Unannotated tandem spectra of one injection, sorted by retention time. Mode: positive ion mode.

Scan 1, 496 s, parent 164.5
78.5   6.8; 104.9   7.1; 106.8   6.8; 114.3   5.7; 117.7   4.1; 119.7   13.8; 120.8   25.8; 123.6   12.8;
131.6   67.1; 132.6   100.0; 133.6   49.1; 135.5   19.3; 146.3   20.3; 147.0   6.7; 147.9   7.1; 149.5   88.8;
150.4   54.2; 164.3   26.7

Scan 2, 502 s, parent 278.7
148.8   56.9; 151.6   4.3; 165.8   39.4; 166.8   38.6; 203.5   13.7; 204.5   100.0; 216.4   6.4; 218.8   7.4;
222.9   24.3; 232.8   20.6; 250.4   21.1; 260.7   26.2; 269.7   7.2; 274.7   4.7; 278.9   5.8

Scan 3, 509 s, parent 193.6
89.5   2.3; 104.8   15.2; 116.6   4.6; 120.9   3.8; 122.8   3.5; 133.5   4.9; 134.9   3.4; 135.8   2.6;
148.6   14.5; 161.0   17.6; 161.7   28.6; 163.7   3.3; 164.3   8.7; 172.7   3.0; 174.9   2.8; 177.9   6.7;
179.5   100.0; 187.4   5.7; 193.9   43.3

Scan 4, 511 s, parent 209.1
86.3   10.7; 100.6   9.2; 122.7   17.6; 135.0   2.9; 138.8   8.7; 146.4   6.1; 163.6   17.2; 164.5   26.9;
166.8   19.7; 173.6   17.7; 175.9   29.5; 176.6   57.4; 191.4   52.7; 194.1   13.3; 208.8   100.0; 209.4   5.6

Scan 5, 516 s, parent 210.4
124.7   10.9; 134.9   13.8; 135.9   13.5; 148.7   100.0; 163.8   15.4; 164.9   9.4; 166.8   19.2; 177.7   3.5;
178.9   6.4; 181.2   25.2; 182.8   17.1; 188.2   21.3; 192.6   90.1; 194.0   17.9; 195.5   9.3; 210.8   33.8

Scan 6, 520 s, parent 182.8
126.6   12.4; 154.6   100.0; 164.8   3.2; 182.7   15.1

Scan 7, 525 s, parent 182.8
126.7   11.3; 154.0   2.9; 154.7   100.0; 164.8   2.0; 182.7   11.4

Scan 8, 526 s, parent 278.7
148.8   80.4; 166.0   4.2; 166.7   24.7; 204.0   72.0; 204.7   100.0; 215.0   2.8; 236.1   4.9; 254.1   13.5;
264.6   5.1; 279.0   2.8

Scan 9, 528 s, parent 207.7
132.9   27.1; 133.6   10.2; 143.9   10.6; 179.1   8.5; 189.2   35.9; 190.3   36.3; 193.5   100.0; 207.7   25.6

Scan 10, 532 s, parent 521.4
262.4   7.9; 283.1   5.9; 297.5   7.2; 299.5   21.1; 331.8   14.6; 333.1   20.8; 395.3   100.0; 409.5   75.2;
458.9   59.3; 472.7   17.8; 504.8   34.5; 521.2   39.8

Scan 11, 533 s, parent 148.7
72.6   3.7; 86.9   4.5; 87.7   2.8; 104.6   7.7; 115.5   5.8; 116.6   100.0; 120.5   11.1; 129.9   12.8;
130.9   6.6; 134.4   31.5; 138.3   4.8; 140.4   16.7; 148.9   33.5

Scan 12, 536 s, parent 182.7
126.7   15.4; 154.6   100.0; 164.6   2.5; 182.7   16.1

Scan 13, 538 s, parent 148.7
72.6   5.2; 104.8   10.3; 115.5   4.2; 116.5   100.0; 120.7   7.9; 129.4   7.6; 130.8   28.2; 133.8   16.5;
134.5   68.4; 138.5   6.6; 146.9   9.3; 148.8   47.5

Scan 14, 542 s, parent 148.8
72.7   8.4; 103.6   2.1; 110.8   4.9; 116.5   100.0; 118.1   3.3; 120.5   17.5; 130.6   9.0; 133.4   3.6;
134.4   35.7; 148.8   48.8

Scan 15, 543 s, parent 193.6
116.8   4.9; 134.4   8.0; 147.7   2.4; 157.6   6.8; 160.4   8.1; 161.6   45.3; 162.3   2.3; 164.7   21.1;
174.6   13.1; 177.8   8.4; 178.9   6.4; 179.5   100.0; 186.0   3.6; 193.4   13.6

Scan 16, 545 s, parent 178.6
104.9   19.2; 106.6   17.9; 121.8   9.3; 145.7   16.4; 146.6   41.1; 150.5   88.0; 155.2   12.4; 160.0   21.6;
160.9   7.0; 164.5   100.0; 178.7   19.6

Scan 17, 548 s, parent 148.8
72.4   3.8; 84.5   3.5; 101.8   8.6; 116.4   100.0; 120.7   7.0; 129.8   8.1; 130.9   17.4; 134.3   64.5;
148.8   89.7

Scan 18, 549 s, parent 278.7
166.7   24.0; 198.5   2.8; 204.5   100.0; 218.7   36.3; 234.5   5.2; 242.3   8.1; 257.6   14.2; 260.0   7.9;
279.1   6.7

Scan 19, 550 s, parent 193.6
110.7   6.5; 116.6   3.1; 130.8   6.4; 135.0   3.5; 148.4   4.5; 149.4   2.8; 161.6   100.0; 163.0   7.0;
174.7   3.5; 179.5   86.4; 183.6   2.9; 193.6   17.4

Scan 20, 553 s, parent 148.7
55.5   5.4; 72.4   3.9; 107.8   4.2; 115.2   4.5; 116.6   100.0; 119.5   3.1; 120.7   3.9; 124.4   8.0;
129.6   7.5; 130.7   12.2; 134.5   88.2; 148.7   51.3

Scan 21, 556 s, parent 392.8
112.6   9.0; 121.2   2.1; 148.9   88.0; 149.8   39.5; 150.8   3.9; 166.7   28.6; 167.8   3.0; 181.5   3.1;
241.8   8.0; 257.7   2.2; 259.7   5.0; 260.4   36.9; 261.4   56.0; 262.1   6.0; 277.8   2.2; 278.6   67.1;
279.7   100.0; 348.7   5.0; 361.5   13.2; 388.5   7.6; 393.1   3.8

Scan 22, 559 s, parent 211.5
80.7   5.0; 94.6   3.4; 135.6   3.8; 148.6   100.0; 156.3   15.4; 165.0   11.9; 166.9   23.5; 169.6   6.0;
180.8   2.4; 193.7   15.5; 194.9   8.1; 196.8   8.2; 199.5   18.2; 211.7   4.3

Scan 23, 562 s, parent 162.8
56.8   9.6; 88.8   12.0; 104.4   8.1; 106.6   24.8; 113.1   3.3; 116.6   5.9; 117.6   1.7; 118.7   48.0;
119.6   9.6; 129.5   5.5; 130.8   12.2; 131.7   4.8; 132.9   8.1; 133.5   2.3; 134.9   15.4; 144.7   24.3;
147.7   21.4; 149.2   2.6; 162.8   100.0

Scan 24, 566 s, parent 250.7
138.5   10.7; 149.5   18.6; 174.6   28.4; 192.7   22.1; 193.8   20.4; 203.8   6.5; 206.0   11.7; 218.4   16.1;
220.2   20.8; 232.0   100.0; 232.7   82.9; 235.5   26.6; 250.7   37.7

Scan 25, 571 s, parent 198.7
84.6   10.7; 100.5   18.1; 113.6   21.1; 121.4   7.4; 124.8   27.0; 138.5   14.1; 162.4   20.3; 163.4   23.5;
165.9   24.3; 166.6   50.0; 170.8   19.9; 179.6   17.0; 180.8   100.0; 183.3   11.1; 184.4   27.3; 185.2   19.1;
198.6   14.2

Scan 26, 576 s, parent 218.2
82.6   22.5; 141.7   13.9; 183.1   33.3; 187.7   23.5; 200.0   100.0; 200.8   88.7; 203.5   14.0

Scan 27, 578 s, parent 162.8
100.5   8.9; 104.8   18.0; 106.7   24.6; 115.9   4.3; 116.6   2.5; 117.5   3.3; 118.6   22.4; 126.6   4.3;
129.3   2.6; 130.4   16.3; 131.6   13.1; 133.6   17.8; 144.4   12.1; 147.3   6.5; 148.6   21.7; 149.7   5.9;
162.7   100.0

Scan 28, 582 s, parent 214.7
108.7   20.8; 124.8   33.6; 126.5   34.0; 140.6   6.7; 152.7   22.5; 157.8   100.0; 167.3   14.4; 178.6   7.8;
185.2   7.5; 187.0   6.7; 196.7   51.1; 200.3   36.3; 214.7   48.0

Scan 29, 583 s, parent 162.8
88.7   14.1; 89.7   4.5; 94.7   12.4; 105.5   11.8; 106.7   46.0; 116.8   13.3; 118.6   21.3; 126.3   4.9;
130.6   56.5; 131.6   9.7; 134.6   22.7; 144.6   57.7; 146.0   4.0; 147.5   10.1; 148.4   28.9; 149.5   4.6;
162.8   100.0

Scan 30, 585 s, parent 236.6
135.7   39.2; 162.1   9.2; 163.7   11.5; 172.5   10.3; 190.7   38.6; 193.7   26.0; 206.8   7.9; 207.8   17.4;
219.0   100.0; 221.5   38.0; 225.7   45.4

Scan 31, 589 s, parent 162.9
88.4   16.8; 100.4   11.6; 104.8   12.0; 106.8   28.1; 116.6   4.4; 118.5   18.9; 129.6   5.0; 130.6   17.6;
131.2   3.1; 134.8   5.8; 144.8   6.0; 145.7   3.0; 148.1   21.4; 149.6   6.4; 162.7   100.0

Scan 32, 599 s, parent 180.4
78.6   6.7; 80.7   10.9; 117.6   20.9; 122.8   4.1; 134.3   14.1; 135.8   13.7; 138.9   5.8; 148.7   31.4;
149.5   9.1; 152.5   7.9; 162.7   100.0; 165.5   52.9; 166.4   4.7

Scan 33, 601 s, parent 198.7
85.7   7.2; 104.7   4.4; 108.7   5.0; 110.5   9.5; 113.0   18.1; 113.9   23.3; 124.6   7.7; 162.7   42.7;
164.8   2.4; 165.9   3.0; 166.7   100.0; 170.8   5.7; 179.6   6.5; 180.7   66.6; 183.7   7.6; 184.4   16.6;
198.4   5.7

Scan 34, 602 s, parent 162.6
56.6   8.3; 100.9   44.1; 104.5   25.8; 106.6   70.2; 112.4   2.7; 118.7   19.7; 127.7   9.0; 128.8   26.9;
129.7   5.5; 130.8   42.4; 132.7   7.7; 134.7   27.5; 144.6   29.4; 148.4   19.7; 162.8   100.0

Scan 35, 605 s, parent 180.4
104.6   4.4; 120.8   4.8; 122.7   17.0; 138.6   4.0; 161.6   24.9; 162.7   100.0; 165.7   18.2

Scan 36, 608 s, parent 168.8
92.5   6.7; 94.8   10.9; 100.7   9.5; 105.7   6.3; 108.6   7.1; 110.7   3.6; 123.2   10.0; 125.4   2.9;
136.6   2.5; 139.7   8.9; 140.7   2.2; 150.5   100.0; 154.4   12.8; 168.6   7.3

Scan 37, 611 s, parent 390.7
112.6   4.4; 148.9   100.0; 149.5   2.1; 166.6   57.9; 259.6   6.6; 260.4   10.1; 277.7   4.5; 278.6   83.8

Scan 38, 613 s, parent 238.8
132.6   23.6; 162.7   100.0; 176.7   19.6; 180.6   8.2; 186.6   9.4; 191.3   7.2; 192.6   13.9; 196.8   3.9;
206.5   18.5; 207.5   4.1; 210.7   4.6; 219.9   4.6; 220.8   15.1; 223.5   3.6; 224.7   5.8

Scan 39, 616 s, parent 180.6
68.8   6.9; 104.5   6.0; 122.6   43.9; 124.7   8.6; 134.7   7.9; 136.2   3.5; 137.7   4.4; 147.7   14.9;
149.1   6.7; 151.5   9.5; 152.6   12.2; 162.6   100.0; 163.9   3.5; 165.5   7.5; 180.8   56.0

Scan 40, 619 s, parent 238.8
116.6   19.4; 134.8   6.6; 140.8   8.3; 154.7   9.6; 162.7   100.0; 176.7   2.1; 179.0   6.3; 210.2   14.1;
218.8   9.7; 220.7   10.4; 225.4   15.1; 238.7   19.1

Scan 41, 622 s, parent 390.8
112.3   8.4; 120.7   2.0; 148.9   100.0; 166.7   55.2; 259.6   7.4; 260.4   25.7; 277.9   4.7; 278.7   94.2

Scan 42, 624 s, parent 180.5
104.8   33.2; 120.3   9.6; 122.7   49.2; 124.7   30.9; 142.0   2.2; 147.5   16.8; 148.5   51.3; 152.3   3.6;
162.8   100.0; 165.3   15.6; 166.4   14.5; 180.9   18.2

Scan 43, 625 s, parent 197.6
113.5   18.3; 150.3   14.4; 162.7   9.6; 164.4   39.7; 165.5   12.0; 169.8   10.0; 176.9   29.7; 178.6   100.0;
179.6   4.4; 180.8   16.7

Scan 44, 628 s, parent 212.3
73.6   31.9; 114.7   8.4; 148.9   22.8; 149.6   34.3; 152.6   8.7; 179.5   19.6; 186.6   16.3; 193.5   5.1;
194.7   100.0; 197.6   16.5; 212.5   37.2

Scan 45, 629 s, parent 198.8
110.0   7.2; 110.8   17.8; 123.6   4.2; 138.9   4.0; 142.5   5.0; 152.3   17.0; 162.9   3.6; 165.4   11.5;
166.6   63.0; 179.6   50.6; 180.6   100.0; 182.0   12.4; 183.0   12.0; 184.2   12.0; 198.7   30.6

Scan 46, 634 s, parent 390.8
112.6   3.0; 148.9   100.0; 166.7   47.0; 260.4   17.1; 278.6   66.2

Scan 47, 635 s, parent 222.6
139.0   28.3; 146.7   14.4; 164.6   11.1; 167.3   6.3; 176.7   100.0; 178.3   8.8; 189.7   67.1; 193.6   7.7;
198.8   13.5; 204.7   72.3; 208.9   13.5; 222.9   7.0

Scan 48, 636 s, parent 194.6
120.8   22.6; 160.9   18.7; 161.6   100.0; 162.4   22.9; 163.2   2.2; 166.6   56.9; 173.3   2.3; 176.6   53.6;
179.4   77.5; 180.3   10.2; 194.9   54.1

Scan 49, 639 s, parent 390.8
112.6   3.5; 148.9   100.0; 166.0   4.5; 166.7   44.1; 260.5   17.2; 278.6   66.0

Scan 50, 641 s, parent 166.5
96.7   19.3; 104.7   36.7; 119.9   64.6; 120.9   31.8; 122.5   14.5; 124.6   17.0; 130.6   12.8; 133.7   34.1;
134.6   49.1; 137.8   4.8; 138.7   14.7; 140.7   3.4; 147.8   11.3; 148.8   100.0; 150.3   20.6; 151.6   38.4;
152.5   68.5; 166.6   49.1

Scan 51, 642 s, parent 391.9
112.5   2.9; 148.9   100.0; 150.0   5.0; 166.7   49.8; 255.9   2.9; 259.5   5.4; 260.4   41.6; 277.6   5.9;
278.6   84.6; 279.6   3.8

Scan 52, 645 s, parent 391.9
112.5   4.6; 148.9   89.6; 150.0   2.4; 166.7   42.1; 167.6   2.7; 259.8   5.0; 260.4   32.8; 277.9   2.3;
278.6   100.0; 279.7   5.1

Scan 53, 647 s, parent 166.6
74.6   5.9; 93.1   4.3; 105.0   5.8; 105.6   9.2; 108.7   3.6; 119.7   9.8; 122.7   9.4; 133.8   4.8;
134.7   18.9; 136.8   9.3; 147.8   4.2; 148.7   100.0; 149.6   6.6; 151.4   3.7; 152.6   62.4; 166.7   24.3

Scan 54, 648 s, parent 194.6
88.6   12.0; 109.7   7.5; 118.5   12.8; 134.9   34.5; 138.1   7.1; 144.8   11.6; 148.6   17.5; 150.8   38.8;
158.6   10.7; 161.5   12.6; 162.8   97.4; 166.8   9.1; 176.7   81.2; 179.4   95.4; 180.3   12.2; 194.7   100.0

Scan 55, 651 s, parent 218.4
110.7   9.7; 155.1   34.7; 163.0   3.6; 168.8   20.4; 171.6   12.7; 172.6   2.1; 174.0   4.6; 182.8   24.0;
185.0   6.6; 190.6   17.1; 197.5   18.3; 200.1   52.6; 200.8   100.0; 209.1   5.3; 218.4   4.1

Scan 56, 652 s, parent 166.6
96.2   6.1; 104.7   24.9; 120.0   60.6; 130.4   6.2; 134.5   46.0; 138.8   12.5; 148.6   62.6; 149.6   33.3;
151.4   3.3; 152.5   100.0; 159.0   32.8; 166.6   43.1

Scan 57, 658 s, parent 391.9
112.6   4.9; 148.9   98.2; 149.9   4.4; 162.8   2.2; 166.7   40.7; 167.7   4.0; 258.7   4.0; 259.9   11.4;
260.5   26.9; 278.6   100.0; 279.7   8.1

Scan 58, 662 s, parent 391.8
112.4   3.3; 122.4   2.5; 148.9   100.0; 149.9   5.7; 166.0   5.3; 166.6   41.6; 167.7   2.3; 258.6   5.3;
259.4   6.1; 260.4   31.9; 278.6   83.2; 279.7   4.6

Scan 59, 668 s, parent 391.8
112.5   3.6; 148.9   94.2; 166.0   4.7; 166.7   39.8; 258.5   4.4; 259.8   15.2; 260.5   28.9; 277.6   2.5;
278.6   100.0; 279.6   5.3

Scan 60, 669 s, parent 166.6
104.7   17.5; 120.0   11.1; 123.5   2.2; 133.7   2.1; 134.5   25.2; 137.0   5.3; 137.9   7.4; 138.7   2.6;
139.9   4.5; 148.8   30.1; 152.4   100.0; 166.5   19.9

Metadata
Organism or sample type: Pseudomonas aeruginosa
Instrument: LCQ Advantage
Treatment: untreated
Strain: PA14
Project: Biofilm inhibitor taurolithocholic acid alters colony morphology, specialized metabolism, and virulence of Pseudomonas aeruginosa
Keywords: Bile acids, biofilms, taurolithocholic acid
MassIVE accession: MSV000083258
